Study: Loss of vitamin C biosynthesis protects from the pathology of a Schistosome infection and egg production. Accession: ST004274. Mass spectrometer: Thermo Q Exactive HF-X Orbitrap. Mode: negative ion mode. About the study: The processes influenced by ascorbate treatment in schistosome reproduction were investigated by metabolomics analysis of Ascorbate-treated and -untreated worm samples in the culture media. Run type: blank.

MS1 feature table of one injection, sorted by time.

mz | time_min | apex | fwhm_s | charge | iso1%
221.951 | 9.63 | 8.5e4 | 15 | - | -
80.965 | 9.63 | 8.1e4 | 28 | - | -
201.965 | 9.65 | 4.8e5 | 12 | - | -
338.984 | 9.65 | 8.8e4 | 9 | - | -
200.973 | 9.67 | 1.5e5 | 12 | - | -
112.937 | 9.67 | 8.1e4 | 13 | - | -
164.980 | 9.68 | 6.0e5 | 20 | - | -
199.973 | 9.68 | 8.7e4 | 10 | - | -
96.977 | 9.68 | 7.8e4 | 23 | - | -
93.046 | 9.68 | 7.4e4 | 18 | - | -
140.986 | 9.68 | 7.2e4 | 32 | - | -
240.970 | 9.68 | 7.1e4 | 25 | - | -
232.979 | 9.70 | 3.2e5 | 60 | - | -
165.007 | 9.72 | 1.1e5 | 17 | - | -
118.969 | 9.72 | 1.1e5 | 13 | - | -
237.092 | 9.74 | 9.9e5 | 5 | - | -
166.054 | 9.74 | 7.5e5 | 54 | - | -
79.957 | 9.74 | 9.8e4 | 8 | - | -
116.972 | 9.76 | 2.4e5 | 60 | - | -
77.040 | 9.76 | 1.1e5 | 12 | - | -
232.925 | 9.78 | 2.8e5 | 45 | - | -
174.955 | 9.78 | 1.6e5 | 57 | - | -
346.126 | 9.78 | 1.2e5 | 8 | - | -
259.013 | 9.80 | 8.7e4 | 8 | - | -
145.087 | 9.82 | 9.0e4 | 25 | - | -
152.986 | 9.84 | 3.4e5 | 8 | - | -
182.997 | 9.84 | 1.9e5 | 17 | - | -
147.030 | 9.84 | 1.4e5 | 8 | - | -
141.019 | 9.84 | 9.1e4 | 14 | - | -
77.040 | 9.86 | 1.1e5 | 9 | - | -
257.925 | 9.86 | 8.2e4 | 31 | - | -
389.131 | 9.86 | 7.2e4 | 17 | - | -
144.975 | 9.88 | 1.4e5 | 73 | - | -
208.935 | 9.90 | 1.1e6 | 44 | - | -
173.957 | 9.90 | 2.3e5 | 59 | - | -
286.912 | 9.90 | 1.7e5 | 37 | - | -
255.309 | 9.90 | 1.6e5 | 37 | - | -
223.020 | 9.90 | 1.4e5 | 55 | - | -
204.971 | 9.90 | 1.0e5 | 30 | - | -
283.257 | 9.90 | 9.3e4 | 22 | - | -
